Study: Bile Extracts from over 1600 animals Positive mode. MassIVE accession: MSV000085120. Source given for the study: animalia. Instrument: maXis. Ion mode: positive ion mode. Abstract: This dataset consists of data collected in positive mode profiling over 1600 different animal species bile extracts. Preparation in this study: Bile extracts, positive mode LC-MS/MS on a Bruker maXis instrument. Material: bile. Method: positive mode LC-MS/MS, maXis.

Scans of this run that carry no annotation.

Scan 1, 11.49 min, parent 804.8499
- Big peaks (over 50%): 226.952
- Mid-size peaks (15 to 50%): 294.937 / 362.928 / 430.899 / 670.600
- Small peaks (up to 15%): 135.007 / 158.960 / 226.909 / 258.957 / 270.977 / 292.962 / 336.931 / 404.911 / 460.868 / 465.235 / 498.883 / 498.908 / 532.858 / 540.891 / 634.842 / 670.538 / 671.542 / 671.604 / 702.874 / 770.842 / 802.645

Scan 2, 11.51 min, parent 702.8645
- Big peaks (over 50%): 226.950
- Mid-size peaks (15 to 50%): 158.963
- Small peaks (up to 15%): 227.957 / 294.939 / 362.923 / 430.919

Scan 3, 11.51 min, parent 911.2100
- Big peaks (over 50%): 226.951 / 911.217
- Mid-size peaks (15 to 50%): 362.927
- Small peaks (up to 15%): 135.003 / 158.963 / 161.134 / 200.934 / 200.958 / 227.949 / 230.027 / 239.099 / 270.973 / 294.927 / 295.938 / 300.057 / 336.921 / 429.068 / 429.101 / 430.854 / 430.907 / 431.047 / 431.085 / 431.903 / 436.023 / 474.933 / 498.897 / 583.891 / 642.176

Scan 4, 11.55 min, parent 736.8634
- Big peaks (over 50%): 226.952
- Mid-size peaks (15 to 50%): 158.962 / 362.926 / 430.910 / 670.614
- Small peaks (up to 15%): 226.908 / 227.957 / 243.940 / 270.947 / 271.947 / 294.940 / 362.878 / 364.908 / 397.116 / 498.877 / 671.515 / 671.557 / 671.618 / 672.642 / 702.869

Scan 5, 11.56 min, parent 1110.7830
- Big peaks (over 50%): 226.950 / 362.928 / 430.912
- Mid-size peaks (15 to 50%): 294.931 / 498.909 / 566.842 / 566.886 / 634.871 / 702.860
- Small peaks (up to 15%): 135.004 / 158.963 / 173.122 / 200.955 / 270.961 / 298.000 / 352.896 / 430.838 / 431.917 / 499.911 / 501.999 / 570.907 / 671.609 / 702.792 / 770.758 / 770.841 / 771.855 / 772.897 / 838.831

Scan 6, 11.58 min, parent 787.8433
- Big peaks (over 50%): 226.950
- Mid-size peaks (15 to 50%): 158.965 / 243.942 / 244.977 / 362.927
- Small peaks (up to 15%): 135.008 / 159.971 / 175.024 / 176.049 / 218.913 / 236.137 / 269.987 / 270.974 / 294.918 / 312.040 / 331.957 / 336.935 / 362.893 / 379.895 / 447.874 / 472.873 / 540.850 / 645.503

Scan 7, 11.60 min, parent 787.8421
- Big peaks (over 50%): 226.951
- Mid-size peaks (15 to 50%): 158.964 / 243.943
- Small peaks (up to 15%): 164.000 / 174.926 / 175.951 / 176.063 / 200.944 / 227.959 / 228.937 / 244.976 / 246.974 / 270.000 / 294.932 / 310.983 / 312.042 / 336.931 / 338.941 / 362.927 / 378.909 / 379.902 / 382.711 / 430.919 / 447.899 / 498.910 / 721.672

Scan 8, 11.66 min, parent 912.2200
- Big peaks (over 50%): 226.952 / 912.219
- Mid-size peaks (15 to 50%): 200.954 / 362.924
- Small peaks (up to 15%): 134.003 / 158.960 / 176.061 / 270.975 / 294.930 / 294.957 / 296.955 / 298.024 / 336.922 / 403.084 / 430.855 / 430.915 / 432.914 / 437.165 / 472.885 / 482.859 / 500.914 / 504.977 / 594.912

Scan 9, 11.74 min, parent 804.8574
- Big peaks (over 50%): 226.951
- Mid-size peaks (15 to 50%): 158.965 / 226.916 / 294.939 / 362.917 / 430.908 / 498.899
- Small peaks (up to 15%): 136.006 / 200.954 / 216.934 / 228.954 / 243.945 / 270.932 / 270.968 / 294.904 / 297.257 / 369.205 / 419.969 / 422.005 / 430.778 / 430.868 / 431.918 / 463.997 / 634.889 / 702.835 / 739.012 / 801.554

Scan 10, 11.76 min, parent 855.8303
- Big peaks (over 50%): 226.953
- Mid-size peaks (15 to 50%): 200.948 / 243.943 / 312.038 / 362.930
- Small peaks (up to 15%): 101.074 / 158.958 / 176.068 / 243.924 / 270.974 / 288.045 / 294.936 / 309.990 / 311.996 / 314.987 / 363.984 / 378.910 / 379.919 / 430.915 / 447.882 / 447.908 / 448.923 / 498.905 / 529.287 / 566.834 / 669.180 / 721.446 / 722.605

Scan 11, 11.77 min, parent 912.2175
- Big peaks (over 50%): 226.953
- Mid-size peaks (15 to 50%): 158.966 / 362.919 / 430.916 / 912.209
- Small peaks (up to 15%): 134.985 / 160.965 / 162.047 / 200.949 / 227.951 / 228.951 / 265.954 / 270.975 / 294.936 / 298.016 / 300.984 / 336.917 / 367.986 / 392.940 / 432.928 / 439.870 / 498.904 / 500.904 / 500.968 / 566.882 / 634.842 / 683.272 / 702.865

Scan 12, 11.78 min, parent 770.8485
- Big peaks (over 50%): 226.949
- Mid-size peaks (15 to 50%): 158.962
- Small peaks (up to 15%): 227.954 / 294.937 / 362.924 / 430.914 / 498.902

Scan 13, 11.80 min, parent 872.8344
- Big peaks (over 50%): 226.950
- Mid-size peaks (15 to 50%): 158.961 / 294.934 / 362.924 / 430.905 / 498.906
- Small peaks (up to 15%): 110.999 / 134.982 / 175.964 / 216.915 / 243.935 / 270.962 / 271.973 / 336.926 / 363.923 / 406.922 / 430.832 / 462.915 / 472.875 / 491.435 / 497.976 / 528.947 / 566.885 / 702.868

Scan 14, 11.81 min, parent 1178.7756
- Big peaks (over 50%): 226.948 / 430.912 / 498.900
- Mid-size peaks (15 to 50%): 158.963 / 270.980 / 362.915 / 431.914 / 566.880 / 634.876 / 702.863 / 770.849
- Small peaks (up to 15%): 184.004 / 200.947 / 227.964 / 294.910 / 294.944 / 336.904 / 364.914 / 430.834 / 432.911 / 464.888 / 499.846 / 566.772 / 636.898 / 702.814 / 737.112 / 838.854 / 906.799

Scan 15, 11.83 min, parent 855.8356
- Big peaks (over 50%): 226.951
- Mid-size peaks (15 to 50%): 158.963 / 243.943 / 362.926
- Small peaks (up to 15%): 135.000 / 184.077 / 200.874 / 200.952 / 227.963 / 255.976 / 270.977 / 294.907 / 294.943 / 311.928 / 312.004 / 312.046 / 335.218 / 336.919 / 349.220 / 379.923 / 430.891 / 447.846 / 447.898 / 448.978 / 474.934 / 498.897 / 528.259 / 851.634

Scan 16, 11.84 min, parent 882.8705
- Big peaks (over 50%): 226.950 / 270.975
- Mid-size peaks (15 to 50%): 158.963 / 200.951 / 336.929 / 362.912 / 406.950 / 474.942
- Small peaks (up to 15%): 132.990 / 134.991 / 135.005 / 202.991 / 206.988 / 226.924 / 243.949 / 265.251 / 268.959 / 269.994 / 270.921 / 271.984 / 294.935 / 340.027 / 404.902 / 430.844 / 430.933 / 472.899 / 746.925 / 879.699

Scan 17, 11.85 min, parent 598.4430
- Big peaks (over 50%): 226.949
- Mid-size peaks (15 to 50%): 158.963
- Small peaks (up to 15%): 175.026 / 200.954 / 272.974 / 294.939 / 327.229 / 350.908 / 362.935 / 596.589 / 598.437

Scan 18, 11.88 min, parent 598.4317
- Big peaks (over 50%): 226.950
- Mid-size peaks (15 to 50%): 158.967
- Small peaks (up to 15%): 200.957 / 294.938 / 324.895 / 340.306 / 362.905 / 596.555

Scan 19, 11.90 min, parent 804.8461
- Big peaks (over 50%): 226.953
- Mid-size peaks (15 to 50%): 362.923 / 430.908
- Small peaks (up to 15%): 116.073 / 135.008 / 158.965 / 184.070 / 227.952 / 265.933 / 270.959 / 286.034 / 294.940 / 324.996 / 330.031 / 362.863 / 363.923 / 434.965 / 498.884 / 608.890 / 634.866 / 801.567 / 801.632

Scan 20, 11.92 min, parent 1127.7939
- Big peaks (over 50%): 226.953
- Mid-size peaks (15 to 50%): 430.915 / 498.914
- Small peaks (up to 15%): 158.966 / 228.958 / 270.961 / 294.936 / 308.959 / 311.939 / 312.047 / 362.924 / 378.907 / 379.905 / 436.986 / 447.913 / 448.945 / 472.904 / 515.896 / 516.928 / 528.860 / 539.948 / 566.903 / 584.973 / 634.883 / 702.851 / 703.044 / 787.850

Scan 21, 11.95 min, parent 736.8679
- Big peaks (over 50%): 226.950
- Mid-size peaks (15 to 50%): 362.924
- Small peaks (up to 15%): 120.992 / 158.964 / 226.996 / 227.952 / 243.942 / 270.981 / 294.888 / 294.929 / 328.008 / 362.847 / 363.919 / 397.065 / 429.716 / 430.916 / 498.904 / 566.907

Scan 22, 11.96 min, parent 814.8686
- Big peaks (over 50%): 226.952 / 270.978
- Mid-size peaks (15 to 50%): 135.003 / 158.962 / 200.951
- Small peaks (up to 15%): 159.967 / 202.008 / 202.986 / 209.057 / 226.895 / 269.993 / 271.962 / 271.985 / 294.938 / 336.897 / 336.927 / 340.042 / 362.925 / 369.999 / 404.909 / 404.941 / 406.956 / 428.927 / 430.918 / 472.902 / 474.925 / 535.303 / 812.647

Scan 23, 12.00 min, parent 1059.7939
- Big peaks (over 50%): 226.952
- Mid-size peaks (15 to 50%): 158.963 / 362.924 / 430.913 / 447.911
- Small peaks (up to 15%): 135.002 / 227.940 / 243.947 / 268.984 / 270.985 / 294.938 / 298.027 / 338.974 / 379.909 / 380.909 / 422.887 / 437.193 / 447.852 / 472.913 / 498.894 / 515.818 / 515.901 / 583.841 / 583.884 / 634.847 / 651.868 / 652.909 / 702.890

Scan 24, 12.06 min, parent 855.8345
- Big peaks (over 50%): 226.950
- Mid-size peaks (15 to 50%): 158.967 / 243.943 / 362.927 / 447.903
- Small peaks (up to 15%): 107.968 / 135.003 / 175.955 / 200.962 / 202.045 / 216.919 / 227.955 / 244.978 / 270.973 / 294.940 / 311.927 / 312.036 / 313.023 / 336.908 / 379.925 / 380.964 / 404.914 / 417.900 / 430.913 / 446.954 / 505.205 / 515.883 / 516.178

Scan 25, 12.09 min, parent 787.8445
- Big peaks (over 50%): 226.951
- Mid-size peaks (15 to 50%): 243.941
- Small peaks (up to 15%): 107.969 / 135.002 / 158.965 / 162.051 / 173.022 / 174.957 / 175.032 / 175.954 / 200.949 / 227.948 / 228.948 / 243.891 / 294.931 / 310.925 / 311.938 / 315.001 / 326.911 / 353.269 / 362.924 / 379.909 / 404.915 / 444.919 / 447.904 / 593.269

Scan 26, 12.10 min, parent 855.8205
- Big peaks (over 50%): 226.952
- Mid-size peaks (15 to 50%): 200.950
- Small peaks (up to 15%): 158.966 / 158.999 / 226.893 / 227.944 / 243.932 / 244.967 / 268.941 / 270.981 / 292.301 / 294.938 / 309.992 / 310.931 / 311.928 / 312.035 / 336.929 / 362.928 / 378.915 / 379.907 / 380.959 / 430.876 / 433.908 / 446.905 / 447.859 / 514.891 / 566.890 / 582.780

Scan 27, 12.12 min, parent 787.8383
- Big peaks (over 50%): 226.949
- Mid-size peaks (15 to 50%): 158.962 / 200.952 / 243.943
- Small peaks (up to 15%): 120.965 / 135.004 / 146.977 / 174.955 / 182.014 / 184.073 / 216.910 / 227.952 / 242.937 / 244.980 / 294.915 / 294.944 / 310.901 / 310.929 / 311.937 / 311.994 / 336.917 / 378.913 / 379.908 / 387.871 / 430.911 / 447.900 / 593.282 / 645.480

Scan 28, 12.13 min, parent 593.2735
- Big peaks (over 50%): 593.271
- Small peaks (up to 15%): 129.987 / 142.936 / 158.965 / 184.889 / 200.944 / 252.851 / 323.181

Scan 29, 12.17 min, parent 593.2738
- Big peaks (over 50%): 593.274
- Small peaks (up to 15%): 142.914 / 142.938 / 158.968 / 184.895 / 204.078 / 216.927 / 226.926 / 226.953 / 252.876 / 262.962 / 271.981 / 289.896 / 388.879 / 473.312 / 591.237 / 591.273

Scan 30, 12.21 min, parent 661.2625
- Big peaks (over 50%): 593.274
- Mid-size peaks (15 to 50%): 226.951 / 594.282
- Small peaks (up to 15%): 158.931 / 158.960 / 162.943 / 184.886 / 190.926 / 200.950 / 216.917 / 218.918 / 252.884 / 294.949 / 352.909 / 354.927 / 362.918 / 420.881 / 430.913 / 488.870 / 593.141 / 593.187 / 593.383 / 595.277 / 596.274 / 661.269
